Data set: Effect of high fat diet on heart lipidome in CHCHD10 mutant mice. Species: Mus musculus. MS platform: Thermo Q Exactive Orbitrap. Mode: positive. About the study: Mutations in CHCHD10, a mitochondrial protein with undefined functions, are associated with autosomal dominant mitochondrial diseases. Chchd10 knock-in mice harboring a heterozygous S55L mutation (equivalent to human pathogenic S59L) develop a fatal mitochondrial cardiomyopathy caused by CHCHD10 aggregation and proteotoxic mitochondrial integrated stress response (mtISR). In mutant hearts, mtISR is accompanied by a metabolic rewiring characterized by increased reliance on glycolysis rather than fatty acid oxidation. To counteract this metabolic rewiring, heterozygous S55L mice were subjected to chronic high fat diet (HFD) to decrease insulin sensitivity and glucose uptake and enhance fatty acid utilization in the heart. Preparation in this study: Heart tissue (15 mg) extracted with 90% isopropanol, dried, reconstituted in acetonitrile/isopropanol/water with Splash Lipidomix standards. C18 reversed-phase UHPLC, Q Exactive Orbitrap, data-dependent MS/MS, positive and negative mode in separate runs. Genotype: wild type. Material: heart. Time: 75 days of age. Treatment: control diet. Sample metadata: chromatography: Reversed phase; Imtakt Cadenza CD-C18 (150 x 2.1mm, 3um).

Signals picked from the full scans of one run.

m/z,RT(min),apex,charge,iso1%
798.5977,16.25,9.9e5,-,-
792.5895,16.27,4.7e6,1,47
790.5370,16.27,3.2e6,1,46
1180.3355,16.27,9.4e5,-,-
777.0546,16.27,8.1e5,-,-
388.3417,16.27,6.4e5,-,-
793.5454,16.29,6.8e5,-,-
718.5342,16.29,5.6e5,-,-
962.6777,16.29,5.5e5,-,-
728.5176,16.31,4.6e6,1,37
744.4927,16.31,1.4e6,1,53
780.5495,16.31,1.2e6,-,-
1128.8383,16.31,1.0e6,-,-
787.5264,16.31,8.5e5,-,-
391.2838,16.31,7.1e5,-,-
795.5701,16.35,3.0e6,-,-
522.5974,16.35,1.4e6,1,52
726.0580,16.35,1.0e6,-,-
372.3186,16.35,9.3e5,-,-
685.5622,16.35,9.3e5,-,-
722.5473,16.35,8.1e5,2,89
816.5472,16.35,7.9e5,-,-
742.5669,16.35,7.7e5,-,-
824.6154,16.35,7.2e5,-,-
704.4947,16.37,1.4e6,-,-
752.5204,16.37,1.1e6,-,-
781.5559,16.37,9.9e5,-,-
812.5401,16.39,1.2e6,-,-
774.5792,16.39,7.5e5,-,-
804.5890,16.40,1.5e6,1,48
789.5323,16.40,8.8e5,-,-
794.5669,16.42,5.4e6,-,-
721.5852,16.42,1.9e6,1,44
531.4078,16.42,1.6e6,1,50
722.5110,16.42,9.5e5,-,-
752.5565,16.44,2.3e6,-,-
874.4941,16.44,2.2e6,-,-
862.5561,16.44,1.3e6,-,-
740.5570,16.44,9.5e5,-,-
577.5178,16.46,3.4e6,1,37
937.6623,16.46,1.5e6,1,57
796.5814,16.46,1.2e6,-,-
766.5714,16.48,2.8e6,1,63
754.5332,16.48,2.1e6,-,-
760.6256,16.50,1.6e6,-,-
753.5616,16.50,1.2e6,-,-
746.5128,16.52,4.6e6,1,33
599.5010,16.52,5.3e5,-,-
820.5219,16.54,4.9e6,1,46
653.5416,16.54,1.6e6,-,-
781.9922,16.56,1.5e6,-,-
850.5588,16.62,5.1e6,1,55
863.5612,16.62,1.6e6,-,-
988.6830,16.63,2.3e6,1,60
604.5389,16.63,1.3e6,-,-
809.5234,16.65,3.9e6,-,-
880.5900,16.65,2.3e6,-,-
603.2925,16.65,8.7e5,-,-
933.6209,16.65,8.2e5,-,-
341.3046,16.67,3.0e6,-,-
645.5445,16.67,2.4e6,-,-
925.5150,16.67,2.3e6,-,-
361.2730,16.69,7.3e5,-,-
910.5478,16.71,4.6e6,1,34
840.5735,16.71,3.5e6,1,54
932.6175,16.71,2.6e6,-,-
830.5644,16.73,4.1e6,1,58
734.5101,16.73,3.4e6,-,-
768.5891,16.73,1.2e6,-,-
653.5490,16.75,4.6e6,1,50
865.6403,16.77,2.8e6,1,66
913.5782,16.77,2.6e6,1,73
837.6065,16.77,2.6e6,-,-
813.5978,16.79,1.2e6,-,-
372.3183,16.79,1.1e6,-,-
884.6156,16.84,2.4e6,1,55
891.6564,16.84,2.2e6,-,-
892.6595,16.84,2.1e6,-,-
742.5744,16.84,2.0e6,-,-
828.4902,16.88,2.2e6,-,-
762.5273,16.90,3.3e6,1,57
575.5030,16.98,7.0e5,-,-
722.5114,17.00,3.5e6,1,68
551.5029,17.00,2.7e6,1,54
720.5523,17.00,2.6e6,-,-
796.5243,17.00,1.9e6,-,-
850.5583,17.00,1.4e6,-,-
789.5452,17.04,2.2e6,-,-
885.5459,17.04,1.8e6,-,-
835.5310,17.04,1.3e6,-,-
313.2730,17.04,3.7e5,-,-
771.5137,17.07,6.0e6,1,42
339.2888,17.07,1.2e6,-,-
826.5585,17.09,5.1e6,1,66
834.5250,17.09,3.0e6,-,-
886.5491,17.09,7.9e5,-,-
623.5015,17.09,4.6e5,-,-
700.2321,17.11,2.1e6,1,57
770.5663,17.11,1.2e6,-,-
763.6060,17.13,8.9e5,-,-
822.5413,17.15,2.4e6,1,56
835.5265,17.15,1.4e6,-,-
842.5678,17.15,1.2e6,-,-
858.5959,17.15,6.9e5,-,-
804.5494,17.17,2.8e6,1,46
909.5440,17.17,1.6e6,-,-
828.5583,17.17,8.3e5,-,-
842.6391,17.17,6.0e5,-,-
743.5783,17.17,5.8e5,-,-
860.5443,17.17,5.7e5,-,-
727.5723,17.19,2.0e6,1,55
774.5432,17.21,7.0e5,-,-
724.5270,17.23,1.5e6,1,59
690.5068,17.25,5.6e6,1,36
910.6309,17.25,1.1e6,1,73
778.4762,17.25,9.3e5,-,-
641.3024,17.25,7.3e5,-,-
820.5472,17.27,3.3e6,1,66
862.6216,17.27,1.7e6,-,-
710.5116,17.27,1.4e6,-,-
599.5030,17.28,4.3e6,1,50
846.5415,17.28,3.0e6,-,-
690.5419,17.32,4.2e6,1,54
700.5716,17.32,2.3e6,1,42
605.5403,17.32,1.6e6,-,-
682.5595,17.32,9.1e5,-,-
778.5349,17.36,4.0e6,1,50
867.6543,17.36,1.9e6,-,-
913.5796,17.36,1.8e6,1,65
847.5437,17.36,1.7e6,1,27
804.4937,17.36,1.4e6,-,-
718.5303,17.36,3.5e5,-,-
788.5166,17.38,6.0e6,-,-
930.6042,17.40,4.5e6,1,51
653.5499,17.40,3.5e6,1,52
766.6106,17.40,2.4e6,-,-
744.5555,17.40,1.6e6,-,-
499.5210,17.40,5.6e5,-,-
784.6442,17.42,2.4e6,-,-
784.5234,17.42,2.2e6,-,-
749.6145,17.42,2.0e6,1,56
784.4876,17.42,1.1e6,-,-
909.6137,17.42,1.0e6,-,-
723.5640,17.42,1.0e6,-,-
391.2838,17.42,8.7e5,-,-
850.5570,17.44,4.5e6,1,48
775.5924,17.44,3.7e6,1,42
838.6121,17.44,1.5e6,-,-
784.6798,17.44,1.2e6,-,-
751.6009,17.44,1.0e6,-,-
911.5616,17.46,2.0e6,-,-
767.5044,17.46,1.8e6,-,-
814.6116,17.46,7.2e5,-,-
706.5399,17.46,6.8e5,-,-
856.5825,17.48,2.4e6,1,56
804.5272,17.50,1.2e6,-,-
666.5291,17.51,1.1e6,-,-
388.3415,17.51,6.6e5,-,-
579.5259,17.51,5.9e5,-,-
814.5729,17.53,3.9e6,-,-
918.6857,17.53,9.8e5,1,83
594.5820,17.53,8.2e5,-,-
657.2345,17.53,5.8e5,-,-
818.5661,17.55,2.4e6,1,47
738.5046,17.55,2.4e6,1,40
918.6063,17.55,2.2e6,1,59
792.6654,17.55,2.1e6,-,-
757.6372,17.55,1.4e6,-,-
738.6205,17.55,1.0e6,-,-
1191.7711,17.55,9.8e5,1,72
802.5736,17.55,8.8e5,-,-
999.2873,17.55,7.0e5,-,-
845.6230,17.55,3.0e5,-,-
774.5897,17.57,4.3e6,-,-
641.5496,17.57,1.8e6,1,37
742.5727,17.57,1.4e6,-,-
901.5785,17.57,1.2e6,-,-
780.5892,17.57,9.3e5,-,-
762.5423,17.57,9.2e5,-,-
576.5710,17.57,8.3e5,1,34
575.5033,17.59,1.8e6,1,47
864.5743,17.59,1.4e6,-,-
848.6125,17.61,1.1e6,-,-
372.3187,17.61,9.1e5,-,-
651.5331,17.61,8.3e5,-,-
429.3725,17.63,9.6e5,-,-
849.6466,17.65,5.1e6,1,57
786.4805,17.65,4.3e6,1,65
385.2731,17.65,3.9e6,-,-
364.2604,17.65,2.0e6,-,-
749.5862,17.65,1.6e6,-,-
865.5755,17.65,4.3e5,-,-
526.2924,17.67,2.8e6,1,42
536.5036,17.67,1.6e6,-,-
730.5197,17.67,1.0e6,1,59
804.5519,17.69,4.6e6,1,46
508.2817,17.69,4.0e6,1,30
886.6298,17.71,4.7e6,1,53
518.4928,17.71,2.5e6,1,40
807.6357,17.71,2.5e6,1,58
755.5418,17.71,6.5e5,-,-
805.6416,17.73,1.8e6,-,-
386.2768,17.73,1.1e6,-,-
637.5167,17.73,6.3e5,-,-
531.4072,17.74,2.3e6,1,35
781.5519,17.74,2.2e6,-,-
601.5181,17.74,2.1e6,1,38
875.6606,17.74,1.8e6,1,75
860.5423,17.74,1.4e6,-,-
654.5527,17.74,1.0e6,-,-
390.2765,17.74,8.9e5,-,-
633.5229,17.76,3.7e6,1,39
812.5008,17.78,2.6e6,1,67
780.6327,17.78,1.0e6,-,-
799.6044,17.80,6.2e6,1,27
954.6076,17.80,3.4e6,-,-
852.5750,17.80,8.4e5,-,-
820.6206,17.82,5.5e6,-,-
591.5336,17.82,3.0e6,1,60
735.5700,17.86,4.5e6,1,35
730.5401,17.86,2.4e6,-,-
821.6247,17.88,3.6e6,-,-
655.5658,17.90,5.2e6,-,-
932.6234,17.92,4.3e6,1,65
889.5803,17.95,5.4e6,-,-
578.5232,17.95,9.4e5,-,-
692.5237,17.97,4.3e6,1,44
800.5562,17.99,2.6e6,-,-
536.1647,18.01,5.9e6,1,52
780.5908,18.01,2.8e6,1,52
890.5859,18.01,2.4e6,-,-
651.5339,18.03,2.4e6,-,-
710.5593,18.05,5.3e6,-,-
570.5467,18.05,3.1e6,1,21
744.5412,18.05,1.4e6,-,-
872.5522,18.07,5.3e6,1,53
814.5323,18.07,3.7e6,-,-
577.5187,18.07,2.7e6,-,-
718.5375,18.07,1.6e6,-,-
733.5480,18.07,1.5e6,-,-
769.5521,18.09,6.2e6,-,-
797.5837,18.09,1.0e6,-,-
652.5379,18.09,9.8e5,-,-
746.5093,18.11,6.6e6,1,55
791.5767,18.11,2.1e6,-,-
627.5329,18.11,1.7e6,-,-
849.6180,18.11,1.2e6,-,-
806.6046,18.13,5.5e6,1,48
863.6352,18.13,2.3e6,-,-
815.5627,18.13,1.7e6,-,-
807.5700,18.13,1.7e6,-,-
502.2921,18.13,1.4e6,-,-
484.2818,18.13,1.1e6,-,-
361.2731,18.13,1.0e6,-,-
583.5080,18.15,3.2e6,-,-
508.5814,18.15,2.3e6,1,27
772.5244,18.17,5.7e6,1,46
780.5531,18.17,1.9e6,-,-
372.3183,18.17,4.1e5,-,-
762.5392,18.18,5.2e6,1,64
865.5776,18.18,2.3e6,-,-
757.6215,18.18,2.0e6,-,-
882.6060,18.18,1.8e6,-,-
609.5229,18.18,1.4e6,-,-
735.4842,18.20,2.4e6,-,-
818.5666,18.20,1.7e6,-,-
799.5442,18.20,1.6e6,-,-
799.6019,18.24,2.8e6,-,-
745.5591,18.24,8.3e5,-,-
605.5504,18.26,3.7e6,-,-
798.5398,18.26,3.3e6,-,-
753.5868,18.26,2.3e6,-,-
512.5306,18.28,4.3e6,-,-
530.5406,18.28,2.4e6,-,-
848.5553,18.34,2.6e6,-,-
821.5861,18.34,1.4e6,-,-
811.7048,18.36,6.2e6,-,-
627.5338,18.38,2.9e6,-,-
783.6376,18.49,6.3e6,1,58
369.3511,18.49,2.6e6,-,-
894.6767,18.51,4.6e6,-,-
879.6566,18.51,2.4e6,-,-
863.6341,18.53,2.9e6,-,-
770.6053,18.55,5.0e6,1,72
830.5074,18.55,3.1e6,-,-
770.5602,18.55,2.3e6,-,-
779.5764,18.55,2.0e6,-,-
579.5345,18.59,3.5e6,-,-
383.3303,18.60,1.2e6,-,-
738.5410,18.62,3.9e6,1,42
787.7002,18.62,3.4e6,-,-
742.5366,18.62,2.6e6,-,-
603.5336,18.62,8.7e5,-,-
866.5868,18.64,2.8e6,1,56
1092.8470,18.64,1.6e6,-,-
580.5361,18.66,1.3e6,-,-
812.5402,18.68,2.2e6,-,-
787.7216,18.68,1.9e6,-,-
750.5846,18.68,9.1e5,-,-
824.5545,18.70,5.0e6,1,56
798.5962,18.70,3.3e6,1,53
816.5733,18.70,2.1e6,-,-
785.5872,18.70,1.8e6,-,-
632.5246,18.72,1.4e6,-,-
870.5947,18.72,1.0e6,-,-
780.5515,18.74,5.0e6,1,52
833.5853,18.74,3.0e6,-,-
797.5868,18.74,2.6e6,-,-
856.5803,18.74,2.5e6,-,-
609.5243,18.74,8.5e5,-,-
782.5672,18.76,6.0e6,1,47
772.5240,18.76,5.5e6,1,32
728.5524,18.76,1.9e6,-,-
759.5735,18.76,1.4e6,-,-
760.6558,18.76,1.3e6,-,-
779.5721,18.76,1.2e6,-,-
740.5219,18.78,2.0e6,1,55
798.5374,18.78,1.4e6,1,69
842.5847,18.78,1.1e6,-,-
757.5549,18.78,9.8e5,-,-
382.4041,18.78,8.2e5,-,-
746.6231,18.80,2.1e6,-,-
884.6126,18.80,1.4e6,-,-
817.5755,18.80,8.6e5,-,-
577.5192,18.82,3.4e6,1,33
846.6342,18.82,3.0e6,1,50
631.5659,18.82,1.5e6,-,-
690.4362,18.82,1.3e6,-,-
789.5626,18.82,7.5e5,-,-
806.6034,18.83,1.7e6,-,-
888.6467,18.83,1.7e6,1,74
806.5102,18.85,3.6e6,1,32
855.6571,18.87,2.6e6,1,42
1048.8230,18.89,2.3e6,-,-
556.4927,18.89,1.3e6,-,-
766.6551,18.91,7.3e5,-,-
341.3042,18.91,6.6e5,-,-
823.6376,18.93,6.3e6,-,-
836.7444,18.95,2.6e6,-,-
764.5593,18.97,2.3e6,1,49
812.5130,18.97,1.5e6,-,-
759.5752,18.97,1.3e6,-,-
785.5842,18.97,1.3e6,-,-
732.5552,18.99,2.9e6,1,56
721.5817,18.99,1.9e6,-,-
790.6100,19.01,6.1e6,1,43
669.3333,19.01,1.5e6,-,-
793.5896,19.01,7.9e5,-,-
728.6012,19.03,2.2e6,-,-
874.5719,19.03,2.0e6,-,-
531.5471,19.03,1.1e6,-,-
388.3415,19.03,8.6e5,-,-
850.5702,19.05,1.1e6,-,-
647.5033,19.05,8.0e5,-,-
778.6498,19.05,6.6e5,-,-
766.5713,19.06,3.8e6,1,42
814.5410,19.06,2.0e6,-,-
772.5743,19.06,1.6e6,-,-
391.2832,19.06,1.1e6,-,-
816.5835,19.06,8.3e5,-,-
803.6238,19.06,5.7e5,-,-
767.6035,19.08,2.2e6,-,-
846.5958,19.08,1.6e6,1,47
833.5887,19.08,1.4e6,-,-
856.5818,19.08,8.9e5,-,-
792.6252,19.10,6.2e6,1,66
797.6529,19.12,4.2e6,1,61
829.6787,19.12,2.2e6,1,48
708.5564,19.12,1.9e6,1,58
560.5004,19.12,1.8e6,-,-
782.5088,19.12,9.3e5,-,-
639.6395,19.12,6.7e5,-,-
841.5763,19.12,5.3e5,-,-
603.5349,19.14,5.5e6,1,48
845.6736,19.14,1.1e6,-,-
737.5767,19.14,6.0e5,-,-
502.4979,19.16,8.8e5,-,-
527.2956,19.16,7.9e5,-,-
576.4743,19.16,4.0e5,-,-
509.2851,19.16,3.6e5,-,-
791.5658,19.18,1.6e6,-,-
582.5084,19.20,6.3e6,1,45
877.6771,19.20,4.1e6,1,49
385.2733,19.20,1.9e6,1,34
392.2915,19.20,1.5e6,-,-
522.5968,19.20,1.2e6,-,-
777.4647,19.20,1.2e6,-,-
714.5408,19.20,1.1e6,-,-
863.6652,19.20,8.5e5,-,-
820.5242,19.20,6.6e5,-,-
393.2945,19.20,6.5e5,-,-
1004.7936,19.22,3.7e6,1,63
726.5435,19.22,3.4e6,-,-
774.5434,19.22,2.7e6,1,53
755.5662,19.22,2.6e6,-,-
508.2815,19.22,2.5e6,-,-
842.5887,19.22,2.0e6,1,66
526.2927,19.22,1.7e6,-,-
547.4717,19.22,1.2e6,1,42
641.5145,19.22,1.1e6,-,-
